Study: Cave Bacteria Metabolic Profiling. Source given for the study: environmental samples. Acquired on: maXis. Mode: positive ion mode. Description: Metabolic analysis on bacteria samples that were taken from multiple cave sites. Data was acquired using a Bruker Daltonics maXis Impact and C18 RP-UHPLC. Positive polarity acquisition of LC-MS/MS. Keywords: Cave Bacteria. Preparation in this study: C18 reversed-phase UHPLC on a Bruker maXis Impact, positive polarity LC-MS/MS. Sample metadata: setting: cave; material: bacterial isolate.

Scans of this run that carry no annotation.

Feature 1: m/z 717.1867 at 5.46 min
- major (over 40%): 717.186, 644.160
- moderate (10 to 40%): 646.157, 657.166, 645.161, 659.167, 639.151, 661.159, 658.169, 647.155, 660.159, 587.143, 702.165
- minor (up to 10%): 626.147, 648.160, 701.183, 683.159, 361.214, 229.153, 682.171, 628.168, 129.103

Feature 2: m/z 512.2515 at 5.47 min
- major (over 40%): 280.143
- moderate (10 to 40%): 308.141, 281.145, 212.082, 213.062
- minor (up to 10%): 185.075, 167.059, 262.137, 129.102, 169.091, 279.879, 310.152, 309.138, 378.225, 84.047, 338.098, 112.082, 431.201, 256.177, 281.183, 116.078, 84.085

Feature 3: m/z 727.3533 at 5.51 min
- major (over 40%): 374.160, 183.148, 402.154, 211.144
- moderate (10 to 40%): 375.163, 326.206, 403.156, 307.085, 499.208, 229.153
- minor (up to 10%): 279.087, 116.069, 376.169, 327.213, 261.074, 289.069, 212.146, 129.070, 500.210, 308.079, 356.134, 291.170

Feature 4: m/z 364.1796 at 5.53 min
- major (over 40%): 261.077, 116.072, 257.102, 229.104, 307.082, 289.072
- moderate (10 to 40%): 187.061, 280.086, 146.032, 279.087, 120.075, 275.110, 258.105, 195.077, 111.076, 183.147, 182.972, 185.105, 321.088, 288.139, 218.102, 86.101

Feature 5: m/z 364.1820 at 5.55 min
- major (over 40%): 261.076, 116.072, 307.078, 268.069, 262.085
- moderate (10 to 40%): 120.082, 194.119, 289.073, 279.081, 269.074, 146.034, 187.063, 140.010, 110.083, 233.081, 96.044, 356.142, 70.019, 335.154, 164.047, 186.037, 306.153

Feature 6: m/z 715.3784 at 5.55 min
- major (over 40%): 360.192, 697.362, 310.190
- moderate (10 to 40%): 263.138, 712.331, 361.193, 211.123, 698.360, 311.189, 338.181, 279.164, 644.156, 312.198, 328.193, 357.199, 550.449, 229.147, 435.235, 531.261, 646.150, 129.104, 130.076

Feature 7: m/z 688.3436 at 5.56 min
- major (over 40%): 335.149, 183.149, 211.143, 363.144
- moderate (10 to 40%): 336.151, 268.071, 326.206, 364.147, 250.062, 116.070, 460.195, 184.152
- minor (up to 10%): 229.155, 212.148, 461.198, 269.072, 327.210, 365.149, 279.089, 573.280, 251.064, 230.157

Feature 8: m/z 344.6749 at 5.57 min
- major (over 40%): 335.150, 268.071
- moderate (10 to 40%): 250.060, 105.034, 116.070, 336.152, 269.075
- minor (up to 10%): 267.085, 167.059, 106.038, 337.153, 231.124, 251.062, 279.084, 250.105, 264.094, 138.053, 185.071, 240.080, 194.123, 222.064, 86.097

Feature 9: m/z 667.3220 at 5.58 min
- major (over 40%): 292.108, 264.114
- moderate (10 to 40%): 265.118, 622.031, 453.185, 360.193, 263.130
- minor (up to 10%): 361.196, 454.190, 211.143, 294.107, 229.156, 143.132, 498.191, 169.136, 293.108, 593.769, 167.054, 233.105, 439.308, 252.149, 532.714

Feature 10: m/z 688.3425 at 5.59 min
- major (over 40%): 335.150, 183.150, 211.144, 363.143
- moderate (10 to 40%): 326.207, 268.071, 336.151, 364.148, 250.060, 460.195, 116.071, 184.153
- minor (up to 10%): 229.153, 212.146, 269.074, 327.209, 461.197, 267.090, 573.280, 337.159, 183.186, 279.086

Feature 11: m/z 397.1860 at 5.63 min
- major (over 40%): 280.144, 185.071
- moderate (10 to 40%): 115.957, 167.060, 195.055, 267.125, 213.062, 149.058, 126.092, 147.080, 101.027, 107.047, 281.140
- minor (up to 10%): 308.139, 372.253, 262.129, 289.940, 147.121, 171.122, 253.075, 217.157, 248.993

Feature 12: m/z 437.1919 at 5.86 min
- major (over 40%): 437.191
- moderate (10 to 40%): 303.117
- minor (up to 10%): 144.065, 110.071, 244.172, 88.044, 177.044, 187.071, 277.139, 96.042, 167.090, 362.023, 130.063, 174.065, 208.097, 278.072, 121.094, 130.083, 297.174, 367.798, 158.055, 304.118

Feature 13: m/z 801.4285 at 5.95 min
- major (over 40%): 229.155, 363.142
- moderate (10 to 40%): 335.151, 437.195, 460.221, 439.288, 573.283, 279.158, 304.077, 230.158, 541.717, 295.156, 546.204, 183.150, 664.468, 605.551, 180.173, 211.038, 329.178, 354.083
- minor (up to 10%): 598.608, 208.080

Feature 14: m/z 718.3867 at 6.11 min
- major (over 40%): 266.125, 294.122, 407.212, 197.129
- moderate (10 to 40%): 437.197, 229.153, 169.132, 438.200, 267.134, 279.151, 312.192, 284.124, 504.251, 116.066, 341.241, 116.092, 186.091, 102.054, 388.695, 221.091, 412.302, 577.711

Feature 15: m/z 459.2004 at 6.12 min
- major (over 40%): 266.128
- moderate (10 to 40%): 213.068, 185.071, 267.131, 248.117, 167.063
- minor (up to 10%): 195.056, 314.132, 294.126, 168.059, 249.114, 136.068, 323.207, 296.109, 348.146, 86.096, 110.072, 192.115, 214.072, 293.127, 149.163, 223.121

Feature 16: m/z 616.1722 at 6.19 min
- major (over 40%): 616.179, 616.173
- moderate (10 to 40%): 557.156, 310.267, 539.992, 373.166, 437.205, 477.993, 614.183, 293.147, 381.176, 159.054, 376.229, 596.202, 426.709, 313.198, 194.129, 116.070, 339.195, 158.038, 277.026, 113.108

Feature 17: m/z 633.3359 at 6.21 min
- major (over 40%): 280.143, 308.137
- moderate (10 to 40%): 309.143, 281.148, 183.147, 326.207
- minor (up to 10%): 116.069, 211.144, 195.058, 167.063, 212.150, 184.149, 185.067, 213.064, 244.128, 406.196, 437.207, 405.189, 280.102, 282.154, 229.153, 212.081

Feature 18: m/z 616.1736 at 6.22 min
- major (over 40%): 616.177
- moderate (10 to 40%): 557.160, 558.169, 614.195, 120.082, 266.998, 555.155, 95.057
- minor (up to 10%): 146.062, 357.145, 224.116, 270.978, 110.068, 126.050, 294.804, 513.115, 539.993, 227.896, 237.095, 244.003, 292.127, 429.185

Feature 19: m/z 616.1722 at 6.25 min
- major (over 40%): 616.176
- moderate (10 to 40%): 557.164, 558.025, 614.183, 192.097, 331.953, 358.176, 152.078, 506.288, 555.165, 457.057, 185.097, 393.696, 217.108, 235.119, 393.973, 485.736, 551.746, 532.003, 558.152, 425.237, 253.164

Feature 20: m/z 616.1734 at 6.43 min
- major (over 40%): 616.172
- moderate (10 to 40%): 557.159, 415.967, 84.087, 311.052, 349.193, 112.111, 498.154, 540.014, 214.107, 263.086, 369.279, 513.268, 199.115, 458.725, 200.135, 329.048, 379.099, 188.067, 129.099, 313.180, 453.753

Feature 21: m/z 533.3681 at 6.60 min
- major (over 40%): 533.361
- moderate (10 to 40%): 300.104, 315.167, 302.184, 126.104, 196.089, 301.894, 185.130, 442.000, 163.156, 394.738, 136.051, 267.144, 138.071, 191.072, 227.189, 407.124, 244.125, 317.214, 145.119, 376.210, 391.082

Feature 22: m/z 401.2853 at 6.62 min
- major (over 40%): 401.286
- moderate (10 to 40%): 117.959, 130.085, 84.082, 331.957, 399.296, 129.102, 115.957, 118.971, 332.943, 153.124, 147.114, 307.985, 397.978, 235.094, 296.109, 135.977, 393.969, 135.949, 391.971, 294.886, 395.958

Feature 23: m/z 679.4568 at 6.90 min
- major (over 40%): 679.459
- minor (up to 10%): 370.211, 460.996, 127.047, 324.151, 426.229, 173.088, 158.080, 200.948, 553.269, 531.105, 370.016, 462.013, 653.189, 106.045, 355.079, 358.160, 385.176, 437.074, 552.372, 243.138, 268.123

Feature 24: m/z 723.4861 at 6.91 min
- major (over 40%): 723.481
- minor (up to 10%): 237.116, 315.178, 221.142, 394.900, 315.079, 446.046, 667.232, 361.104, 454.981, 197.109, 386.922, 233.190, 235.117, 128.075, 229.151, 592.974, 218.151, 381.984, 455.146, 227.102, 321.248

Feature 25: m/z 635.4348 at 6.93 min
- major (over 40%): 635.432
- minor (up to 10%): 365.138, 277.211, 90.068, 157.052, 135.091, 148.067, 366.131, 311.242, 132.102, 196.931, 211.139, 491.660, 349.156, 392.313, 297.797, 249.154, 263.140, 560.757, 334.195, 355.217, 485.719

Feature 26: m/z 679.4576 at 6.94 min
- major (over 40%): 679.456
- moderate (10 to 40%): 365.136, 235.082, 393.190, 217.125, 259.948, 133.093, 322.165, 413.150, 546.330, 419.196, 320.714, 288.072, 385.137, 441.135, 677.375, 344.233, 485.027, 606.184, 158.961, 372.702, 385.652

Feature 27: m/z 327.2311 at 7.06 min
- major (over 40%): 327.228
- moderate (10 to 40%): 325.210
- minor (up to 10%): 91.055, 181.154, 239.125, 149.027, 121.104, 198.193, 225.090, 244.883, 250.083, 187.142, 124.082, 170.014, 95.085, 126.092, 195.139, 303.117, 154.075, 191.100, 219.113, 105.894

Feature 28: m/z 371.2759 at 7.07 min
- major (over 40%): 371.276
- moderate (10 to 40%): 328.220, 328.237, 109.096, 99.995, 202.976, 202.091, 91.055, 284.108, 137.135, 231.167, 327.234, 156.072, 290.228, 290.997, 107.088, 225.153, 232.120, 176.146, 99.041, 360.097, 217.923

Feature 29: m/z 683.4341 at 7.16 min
- major (over 40%): 683.433
- moderate (10 to 40%): 301.154, 129.095, 644.009, 127.038, 473.102
- minor (up to 10%): 399.158, 516.701, 289.159, 386.193, 183.158, 221.159, 285.275, 253.132, 375.235, 385.171, 133.067, 354.180, 184.055, 556.777, 233.124, 616.135

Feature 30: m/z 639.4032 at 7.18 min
- major (over 40%): 639.411
- minor (up to 10%): 343.215, 359.225, 365.137, 339.196, 183.093, 184.890, 441.006, 102.051, 522.142, 129.101, 171.120, 297.064, 336.121, 385.016, 325.233, 198.193, 327.229, 301.221, 352.200, 233.029, 363.272
